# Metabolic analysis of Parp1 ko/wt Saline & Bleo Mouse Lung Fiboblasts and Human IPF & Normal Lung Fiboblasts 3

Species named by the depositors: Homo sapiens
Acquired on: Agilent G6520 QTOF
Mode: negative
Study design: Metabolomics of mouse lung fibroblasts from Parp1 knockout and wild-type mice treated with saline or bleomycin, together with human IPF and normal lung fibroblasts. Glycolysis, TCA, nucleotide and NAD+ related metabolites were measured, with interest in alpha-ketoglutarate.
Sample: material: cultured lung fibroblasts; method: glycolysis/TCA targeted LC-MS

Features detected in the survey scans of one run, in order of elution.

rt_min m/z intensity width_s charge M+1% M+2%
3.43 345.012 8.2e2 20 - - -
3.43 279.162 6.8e2 14 - - -
3.43 387.018 6.3e2 9 - - -
3.43 682.593 5.7e2 9 - - -
3.43 840.005 5.5e2 37 - - -
3.43 962.990 5.2e2 18 - - -
3.44 299.003 8.6e2 5 - - -
3.44 909.053 5.0e2 47 - - -
3.48 469.942 6.1e2 24 - - -
3.48 201.033 5.8e2 28 - - -
3.48 312.172 4.9e2 8 - - -
3.49 367.356 1.2e3 19 - - -
3.49 279.234 9.0e2 14 - - -
3.49 152.933 6.0e2 24 - - -
3.49 821.525 5.5e2 8 - - -
3.49 429.010 5.0e2 6 - - -
3.51 761.568 5.0e2 7 - - -
3.53 199.169 7.3e2 53 - - -
3.53 138.018 6.8e2 12 - - -
3.53 727.539 5.3e2 33 - - -
3.53 116.073 5.0e2 16 - - -
3.54 768.522 8.5e2 13 - - -
3.54 151.050 7.5e2 5 - - -
3.54 481.962 6.2e2 35 - - -
3.54 112.984 5.4e2 19 - - -
3.54 388.817 5.1e2 22 - - -
3.56 684.595 6.2e2 33 - - -
3.58 796.526 8.0e2 16 - - -
3.58 339.326 7.3e2 13 - - -
3.58 593.981 6.4e2 16 - - -
3.59 363.325 6.5e2 11 - - -
3.61 177.039 1.1e3 16 - - -
3.61 312.171 7.8e2 10 - - -
3.63 154.945 1.2e3 26 - - -
3.63 388.251 1.0e3 12 - - -
3.63 142.022 6.5e2 33 - - -
3.63 724.514 6.1e2 13 - - -
3.63 390.267 5.2e2 8 - - -
3.64 767.511 6.8e2 11 - - -
3.66 768.528 9.3e2 24 - - -
3.68 136.891 9.8e2 31 - - -
3.68 701.510 4.9e2 20 - - -
3.69 347.007 9.9e2 61 - - -
3.69 312.297 5.9e2 17 - - -
3.69 984.991 5.4e2 4 - - -
3.69 345.012 5.3e2 11 - - -
3.71 359.293 1.1e3 14 - - -
3.71 156.989 9.5e2 31 - - -
3.71 335.292 6.4e2 10 - - -
3.71 772.524 5.8e2 19 - - -
3.71 728.540 5.1e2 26 - - -
3.71 737.523 5.0e2 23 - - -
3.73 357.281 1.1e3 8 - - -
3.73 248.040 9.3e2 24 - - -
3.73 134.072 5.1e2 12 - - -
3.74 150.934 1.0e3 27 - - -
3.74 792.569 8.1e2 74 - - -
3.74 465.306 6.5e2 6 - - -
3.76 682.587 6.8e2 38 - - -
3.76 429.008 5.6e2 12 - - -
3.78 151.056 1.1e3 21 - - -
3.78 209.068 6.2e2 20 - - -
3.79 362.234 9.1e2 6 - - -
3.79 258.066 9.1e2 22 - - -
3.79 299.003 8.2e2 5 - - -
3.79 356.264 5.3e2 10 - - -
3.81 333.277 1.0e3 11 - - -
3.81 263.052 8.7e2 29 - - -
3.81 417.071 6.6e2 38 - - -
3.81 225.081 6.5e2 5 - - -
3.81 201.039 5.1e2 8 - - -
3.83 274.052 7.9e2 20 - - -
3.83 421.221 5.3e2 16 - - -
3.84 721.325 7.2e2 28 1 45 -
3.86 211.066 5.6e2 13 - - -
3.86 138.017 5.5e2 8 - - -
3.88 94.923 5.0e2 5 - - -
3.89 367.234 1.0e3 8 - - -
3.89 593.978 5.7e2 10 - - -
3.89 469.948 5.3e2 24 - - -
3.91 243.066 8.4e2 13 - - -
3.91 278.054 7.5e2 14 - - -
3.91 342.244 5.2e2 11 - - -
3.96 358.241 6.6e2 12 - - -
3.98 357.194 6.3e2 7 - - -
3.98 725.517 5.4e2 30 - - -
3.99 142.020 5.7e2 31 - - -
4.01 308.266 1.1e3 14 - - -
4.01 176.990 9.9e2 14 - - -
4.01 152.934 7.6e2 21 - - -
4.01 380.249 7.5e2 5 - - -
4.01 340.992 7.2e2 8 - - -
4.01 192.957 6.0e2 37 - - -
4.01 1036.064 5.5e2 50 - - -
4.01 481.964 5.4e2 6 - - -
4.01 907.531 5.4e2 18 - - -
4.01 195.027 5.3e2 9 - - -
4.03 154.946 1.1e3 12 - - -
4.03 603.960 9.2e2 14 - - -
4.03 771.510 6.2e2 13 - - -
4.03 794.535 6.1e2 9 - - -
4.03 325.194 6.0e2 14 - - -
4.04 347.012 6.6e2 9 - - -
4.04 421.226 5.0e2 10 - - -
4.06 121.037 1.1e3 11 - - -
4.06 165.040 1.1e3 26 - - -
4.06 311.171 7.8e2 17 - - -
4.06 828.975 6.2e2 9 - - -
4.06 211.063 6.1e2 39 - - -
4.06 385.233 5.6e2 13 - - -
4.06 709.943 5.0e2 17 - - -
4.08 128.034 1.2e3 41 - - -
4.08 282.401 8.1e2 9 - - -
4.08 401.211 6.8e2 10 - - -
4.08 355.180 6.6e2 16 - - -
4.08 388.817 5.7e2 12 - - -
4.09 311.166 8.5e2 8 - - -
4.09 121.062 7.8e2 11 - - -
4.09 203.017 5.9e2 14 - - -
4.11 183.003 8.2e2 18 - - -
4.11 593.969 7.6e2 14 - - -
4.11 943.504 6.2e2 16 - - -
4.11 271.232 5.2e2 11 - - -
4.13 869.550 5.5e2 26 1 60 -
4.13 867.535 5.0e2 18 - - -
4.14 1046.005 1.1e3 153 - - -
4.14 313.077 8.2e2 28 - - -
4.14 177.039 7.5e2 45 - - -
4.14 378.232 6.3e2 19 - - -
4.14 380.985 5.2e2 8 - - -
4.16 855.500 6.7e2 19 - - -
4.16 313.190 6.5e2 14 - - -
4.16 709.936 6.0e2 35 - - -
4.19 375.222 1.0e3 6 - - -
4.19 1005.009 7.0e2 138 - - -
4.19 959.481 6.8e2 20 - - -
4.19 724.497 5.3e2 20 - - -
4.19 863.560 5.1e2 29 - - -
4.21 828.988 7.4e2 54 - - -
4.21 192.954 6.7e2 7 - - -
4.21 897.011 6.0e2 13 - - -
4.21 985.004 4.9e2 15 - - -
4.23 860.535 1.2e3 22 - - -
4.24 862.551 9.1e2 22 - - -
4.24 769.514 5.6e2 10 - - -
4.26 1008.004 1.1e3 35 - - -
4.26 593.976 7.8e2 79 - - -
4.26 297.245 6.4e2 12 - - -
4.26 481.317 6.1e2 10 - - -
4.26 258.238 5.5e2 5 - - -
4.26 199.003 5.4e2 10 - - -
4.26 1015.985 5.1e2 18 - - -
4.28 834.519 1.1e3 20 - - -
4.28 1046.015 8.9e2 10 - - -
4.28 435.292 8.5e2 12 - - -
4.28 271.084 6.1e2 14 - - -
4.28 185.151 5.4e2 17 - - -
4.28 481.962 5.3e2 18 - - -
4.28 909.052 5.0e2 23 - - -
4.29 286.102 5.9e2 51 - - -
4.31 242.220 1.0e3 12 - - -
4.31 858.976 7.0e2 37 - - -
4.31 181.070 5.5e2 26 - - -
4.33 274.052 6.8e2 11 - - -
4.33 152.933 6.6e2 15 - - -
4.33 723.504 5.9e2 53 - - -
4.33 1010.018 5.5e2 23 - - -
4.33 187.095 5.4e2 28 - - -
4.34 349.202 5.1e2 10 - - -
4.36 349.207 5.7e2 7 - - -
4.36 807.500 5.2e2 23 - - -
4.36 116.928 5.1e2 14 - - -
4.36 199.165 5.0e2 8 - - -
4.38 298.999 1.0e3 21 - - -
4.38 251.201 9.2e2 13 - - -
4.38 766.526 5.9e2 42 - - -
4.38 367.107 5.1e2 12 - - -
4.39 293.182 7.6e2 12 - - -
4.39 339.219 5.9e2 9 - - -
4.39 280.980 5.4e2 7 - - -
4.41 347.258 8.2e2 16 - - -
4.41 719.491 7.3e2 12 - - -
4.41 225.078 5.6e2 28 - - -
4.41 135.894 4.9e2 14 - - -
4.43 142.020 8.2e2 35 - - -
4.43 274.049 7.7e2 8 - - -
4.43 960.993 4.9e2 20 - - -
4.44 218.032 9.2e2 14 - - -
4.44 347.009 7.3e2 24 - - -
4.44 380.989 5.2e2 27 - - -
4.48 305.016 1.0e3 8 - - -
4.48 757.978 5.9e2 21 - - -
4.49 161.043 5.2e2 12 - - -
4.51 150.936 8.6e2 18 - - -
4.51 242.220 7.5e2 9 - - -
4.51 181.004 5.8e2 22 - - -
4.53 417.072 5.7e2 36 - - -
4.54 345.242 1.1e3 20 1 36 -
4.54 263.049 8.8e2 10 - - -
4.54 340.992 6.5e2 38 - - -
